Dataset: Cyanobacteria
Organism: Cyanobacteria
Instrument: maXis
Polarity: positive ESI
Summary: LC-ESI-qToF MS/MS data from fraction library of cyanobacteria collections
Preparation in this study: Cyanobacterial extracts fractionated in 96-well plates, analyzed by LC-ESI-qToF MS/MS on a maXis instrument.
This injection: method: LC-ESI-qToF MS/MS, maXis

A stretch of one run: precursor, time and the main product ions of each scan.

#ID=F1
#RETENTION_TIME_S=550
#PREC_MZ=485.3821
# mass  Abundance
187.0645  8
216.9285  6
227.2044  6
241.8911  6
254.1486  12
260.8810  7
280.9088  8
292.2520  7
319.1228  6
350.9009  7
352.8871  7
357.0793  6
361.7921  6
402.9282  6
415.3349  6
418.0609  7
421.2696  7
441.9962  7
442.3136  4
444.2754  6
465.3948  6
466.4344  7
467.3848  7
468.0778  5
480.0855  5
482.2634  6
482.4137  5
482.4607  6
482.5258  6
483.2766  10
483.3605  6
483.5258  6
483.5569  7
485.3798  100

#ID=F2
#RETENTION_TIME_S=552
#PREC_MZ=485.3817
# mass  Abundance
143.0885  2
174.0532  2
207.9767  2
230.1900  2
245.0991  2
296.1436  2
309.1054  2
319.1299  2
320.1119  2
353.2385  2
366.9168  2
378.2996  2
390.2021  2
411.7327  2
419.3355  2
430.9485  2
442.2966  2
452.1726  1
479.3443  2
482.1983  3
482.2615  2
482.3032  2
482.4168  2
482.5706  3
483.2171  3
483.2555  2
483.2878  2
483.3532  3
483.4328  2
483.5273  2
485.3801  100

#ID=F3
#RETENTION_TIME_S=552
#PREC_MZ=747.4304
# mass  Abundance
222.1776  6
226.0718  7
226.9534  7
227.1294  8
237.2212  8
246.2221  6
250.1476  7
259.9463  7
292.9226  6
313.2657  6
327.2804  6
341.3407  6
343.0494  6
353.1936  7
362.9286  6
371.1683  7
373.2494  8
382.4334  6
385.2379  9
386.2455  10
387.2435  7
419.7961  8
476.9160  6
567.8373  7
605.0795  6
614.3430  6
625.9503  7
626.1694  7
627.4797  15
629.4807  6
646.4991  6
701.2184  6
702.1410  6
730.5420  6
745.1221  7
747.4285  100

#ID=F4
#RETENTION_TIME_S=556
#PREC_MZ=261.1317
# mass  Abundance
101.0592  9
217.1543  5
258.2804  7
259.0478  7
259.0780  12
259.1145  6
261.1294  100

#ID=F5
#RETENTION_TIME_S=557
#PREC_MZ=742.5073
# mass  Abundance
158.9615  21
201.1651  24
224.1041  24
226.9585  39
228.9959  25
249.1854  18
320.8637  24
333.2592  23
336.9206  19
363.2965  21
383.0604  20
416.2560  20
428.3373  17
441.9711  18
448.3032  18
462.1417  18
467.1396  18
552.2900  17
561.0003  20
561.8727  21
563.4968  18
581.5110  19
608.4378  22
611.3721  18
627.4922  21
644.4895  25
645.4841  64
648.5075  18
654.3848  26
677.4025  19
698.5859  17
715.3926  18
725.9501  21
740.5332  23
740.9882  20
742.5010  100

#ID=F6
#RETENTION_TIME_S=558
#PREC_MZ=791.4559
# mass  Abundance
147.0799  6
153.1711  6
158.9615  7
181.0622  7
188.1221  5
217.0780  6
226.9622  6
256.1609  6
274.1152  6
276.0892  7
285.2818  6
297.0999  6
301.1133  5
352.2779  8
366.9092  6
367.0808  6
380.0824  6
403.3597  7
423.3596  5
428.1725  6
519.3178  6
570.2206  6
594.3959  6
594.4978  5
601.4573  6
638.4658  5
646.7955  6
665.2842  6
691.5129  5
704.8650  6
706.3241  6
707.4247  7
715.4625  6
729.4882  5
788.9438  5
791.4544  100

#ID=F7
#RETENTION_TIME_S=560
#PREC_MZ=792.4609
# mass  Abundance
132.9887  8
142.9482  8
172.0740  9
185.1151  9
194.0702  8
196.1301  8
201.0889  9
216.9110  10
226.9536  13
232.9067  8
287.0933  8
299.0173  8
301.2136  9
319.2509  9
362.9212  9
441.9001  10
452.9126  8
455.8611  10
474.9753  8
505.4427  10
507.3596  8
519.9032  9
523.2394  8
583.8749  9
592.8250  9
623.3392  8
671.4991  8
684.0858  8
690.5192  11
713.3555  8
722.4721  9
736.5634  8
755.2999  9
771.8700  8
790.4793  10
792.4607  100

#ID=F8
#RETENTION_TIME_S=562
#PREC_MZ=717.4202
# mass  Abundance
179.1498  5
184.8850  5
219.1768  5
221.0873  5
226.9550  4
238.9041  4
273.1868  5
277.2214  5
308.1894  5
325.2453  4
398.2040  6
437.4180  5
443.8853  5
447.9072  6
461.0941  5
463.3405  5
469.2541  4
492.2629  5
498.8777  5
521.3245  10
522.3130  6
534.8805  5
577.4101  4
584.4087  4
587.3424  4
595.3425  5
597.4713  25
598.3815  4
598.4781  8
669.7784  5
669.8557  5
688.0214  5
698.6228  5
705.3883  4
714.4402  5
717.4190  100

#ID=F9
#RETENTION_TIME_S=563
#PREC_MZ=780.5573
# mass  Abundance
136.0611  8
205.0480  7
205.1934  7
223.1428  6
226.9450  5
233.1709  5
278.2562  6
280.8984  6
295.0965  6
332.9032  6
349.2810  7
356.3125  7
360.3021  5
397.3704  6
408.0097  5
417.2189  6
449.2603  7
521.3290  7
538.1581  6
567.9085  6
574.7254  6
585.7710  8
601.5306  5
639.2858  6
651.5266  6
655.7142  5
669.8608  7
677.8170  6
682.7172  5
711.4376  6
717.4169  5
743.4119  6
777.4722  6
777.5706  19
778.5690  18
780.5543  100

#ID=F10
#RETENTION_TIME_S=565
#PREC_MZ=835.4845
# mass  Abundance
117.0867  6
142.9410  6
219.1827  7
226.9533  18
253.8759  8
288.9294  8
343.0970  7
345.1497  6
367.0504  8
375.3404  6
397.2594  8
412.8886  8
426.7407  7
430.9161  12
431.9119  7
440.3409  7
460.2270  7
507.3282  7
522.5984  10
523.5917  6
566.9178  6
597.4131  7
627.4005  8
629.4061  9
636.4559  6
666.3320  6
691.4032  7
702.8686  11
703.3126  7
733.5652  7
745.5407  7
808.6367  7
831.5613  6
832.5139  11
833.5483  10
835.4775  100

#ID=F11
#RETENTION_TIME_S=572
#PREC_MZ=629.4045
# mass  Abundance
99.0645  9
107.0518  13
144.0783  10
184.8850  8
196.0298  10
233.2318  8
251.1466  8
253.2864  9
288.9222  9
299.2066  8
306.2425  9
335.2606  8
359.2640  8
362.9287  8
384.1208  8
395.2112  9
448.2696  8
533.4960  8
539.5350  8
547.3900  8
550.4769  10
562.4911  9
585.2752  9
594.4203  8
595.4398  8
595.8624  11
598.3965  31
598.8978  15
613.4064  8
625.5126  9
626.4050  12
626.5085  14
627.2624  8
627.3574  11
627.8892  9
629.4036  100

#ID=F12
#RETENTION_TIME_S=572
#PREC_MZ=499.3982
# mass  Abundance
135.1133  8
140.0646  10
157.1647  8
174.1006  7
184.8905  9
185.1233  7
205.1479  6
226.9502  46
271.2658  8
283.0508  7
288.9307  8
295.0795  7
308.2209  6
309.1545  7
330.3156  6
348.8795  9
362.9198  6
396.2604  8
397.7634  6
420.4164  7
431.4116  7
451.2326  6
451.4144  8
482.9505  6
496.5783  8
496.8394  8
497.2638  6
497.3625  7
497.5184  7
499.3957  100
